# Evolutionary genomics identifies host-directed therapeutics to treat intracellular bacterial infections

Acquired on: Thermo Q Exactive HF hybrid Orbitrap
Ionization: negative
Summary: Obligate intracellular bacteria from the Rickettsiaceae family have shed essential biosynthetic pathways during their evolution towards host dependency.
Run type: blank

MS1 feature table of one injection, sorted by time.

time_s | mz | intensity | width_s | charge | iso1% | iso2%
270 | 506.2890 | 8.1e4 | 10 | - | - | -
270 | 804.5777 | 5.5e4 | 5 | 1 | 54 | -
271 | 233.9303 | 5.8e4 | 48 | - | - | -
271 | 776.5461 | 5.3e4 | 6 | - | - | -
273 | 68.9958 | 3.3e5 | 26 | - | - | -
273 | 387.2867 | 6.3e4 | 9 | - | - | -
274 | 94.9951 | 4.1e5 | 42 | - | - | -
274 | 145.9417 | 1.3e5 | 60 | - | - | -
274 | 113.0073 | 9.6e4 | 2 | - | - | -
274 | 138.0196 | 5.5e4 | 42 | - | - | -
275 | 207.9311 | 6.4e4 | 114 | - | - | -
275 | 189.9316 | 3.3e5 | 57 | - | - | -
276 | 112.9631 | 8.8e4 | 12 | - | - | -
276 | 61.9791 | 4.7e4 | 5 | - | - | -
277 | 141.0168 | 5.6e4 | 24 | - | - | -
277 | 127.0764 | 2.3e5 | 18 | - | - | -
279 | 140.9861 | 1.6e5 | 2 | - | - | -
279 | 91.0003 | 6.6e4 | 4 | - | - | -
280 | 94.9950 | 4.7e5 | 9 | - | - | -
280 | 113.0086 | 7.5e4 | 5 | - | - | -
280 | 239.9032 | 6.9e4 | 68 | - | - | -
281 | 112.9646 | 6.8e4 | 5 | - | - | -
281 | 241.8991 | 1.8e5 | 39 | - | - | -
282 | 224.9088 | 1.0e5 | 49 | - | - | -
282 | 362.8757 | 4.9e4 | 91 | - | - | -
282 | 216.8770 | 2.0e5 | 48 | - | - | -
282 | 136.0886 | 1.4e5 | 16 | - | - | -
282 | 200.0023 | 7.5e4 | 7 | - | - | -
282 | 168.8870 | 5.4e4 | 44 | - | - | -
282 | 113.0073 | 8.9e4 | 6 | - | - | -
282 | 248.9219 | 6.2e4 | 47 | - | - | -
283 | 270.9913 | 1.3e5 | 17 | - | - | -
283 | 317.0063 | 5.3e4 | 5 | - | - | -
284 | 220.1013 | 7.9e4 | 5 | - | - | -
285 | 207.9186 | 2.5e5 | 58 | - | - | -
286 | 140.9861 | 1.6e5 | 9 | - | - | -
287 | 94.9950 | 4.9e5 | 3 | - | - | -
287 | 103.0037 | 1.6e5 | 22 | - | - | -
288 | 113.0083 | 7.5e4 | 1 | - | - | -
288 | 94.9950 | 4.4e5 | 1 | - | - | -
289 | 140.9860 | 1.6e5 | 1 | - | - | -
289 | 113.0071 | 7.8e4 | 3 | - | - | -
290 | 109.0106 | 5.3e4 | 11 | - | - | -
290 | 94.9950 | 5.3e5 | 2 | - | - | -
290 | 112.9633 | 8.1e4 | 3 | - | - | -
290 | 163.9288 | 6.2e4 | 46 | - | - | -
294 | 94.9950 | 5.2e5 | 2 | - | - | -
294 | 126.8809 | 4.8e4 | 9 | - | - | -
295 | 140.9860 | 1.7e5 | 2 | - | - | -
295 | 112.9645 | 6.4e4 | 3 | - | - | -
296 | 109.0107 | 5.3e4 | 8 | - | - | -
296 | 180.0159 | 1.6e5 | 6 | - | - | -
296 | 132.0488 | 9.7e4 | 5 | - | - | -
297 | 112.9883 | 6.6e4 | 1 | - | - | -
298 | 87.9254 | 6.9e4 | 53 | - | - | -
298 | 335.8621 | 5.9e4 | 3 | - | - | -
298 | 385.8450 | 5.1e4 | 33 | - | - | -
298 | 90.9884 | 1.9e5 | 4 | - | - | -
298 | 112.9644 | 7.3e4 | 4 | - | - | -
299 | 94.9950 | 5.6e5 | 2 | - | - | -
299 | 102.9488 | 3.1e5 | 129 | - | - | -
299 | 138.9875 | 6.9e4 | 71 | - | - | -
299 | 307.8562 | 5.8e4 | 43 | - | - | -
300 | 113.0078 | 8.2e4 | 8 | - | - | -
300 | 349.8672 | 5.2e4 | 39 | - | - | -
301 | 285.9086 | 1.1e5 | 93 | - | - | -
301 | 144.9432 | 9.5e4 | 58 | - | - | -
301 | 112.9629 | 7.6e4 | 6 | - | - | -
301 | 387.2867 | 7.5e4 | 3 | - | - | -
302 | 94.9950 | 5.2e5 | 2 | - | - | -
303 | 126.8809 | 8.3e4 | 8 | - | - | -
304 | 94.9950 | 5.4e5 | 2 | - | - | -
305 | 140.9861 | 1.7e5 | 3 | - | - | -
305 | 134.0143 | 5.1e4 | 13 | - | - | -
305 | 94.9951 | 5.1e5 | 8 | - | - | -
305 | 126.8809 | 7.6e4 | 2 | - | - | -
305 | 68.9958 | 2.8e5 | 34 | - | - | -
306 | 91.0201 | 1.9e5 | 2 | - | - | -
307 | 126.8809 | 8.6e4 | 2 | - | - | -
308 | 98.9069 | 6.5e4 | 6 | - | - | -
308 | 386.8414 | 3.0e5 | 108 | - | - | -
308 | 336.8589 | 2.9e5 | 30 | 1 | 8 | 6
308 | 188.9332 | 2.0e5 | 123 | - | - | -
308 | 113.0084 | 7.3e4 | 1 | - | - | -
308 | 126.8809 | 1.1e5 | 2 | - | - | -
309 | 112.9634 | 7.8e4 | 16 | - | - | -
309 | 140.9861 | 1.7e5 | 4 | - | - | -
310 | 203.1600 | 7.8e4 | 8 | - | - | -
310 | 112.9645 | 7.1e4 | 5 | - | - | -
312 | 126.8809 | 1.2e5 | 5 | - | - | -
312 | 235.9579 | 6.2e4 | 9 | - | - | -
312 | 511.1832 | 5.3e4 | 10 | - | - | -
312 | 530.2895 | 1.7e5 | 3 | 1 | 30 | -
312 | 134.0472 | 9.7e4 | 62 | - | - | -
313 | 552.2737 | 7.5e4 | 3 | 1 | 40 | -
313 | 94.9950 | 3.9e5 | 13 | - | - | -
313 | 90.0277 | 3.8e5 | 10 | - | - | -
313 | 255.0880 | 9.1e4 | 9 | 2 | 21 | -
313 | 249.0773 | 7.0e4 | 9 | - | - | -
314 | 497.1677 | 4.8e5 | 9 | - | - | -
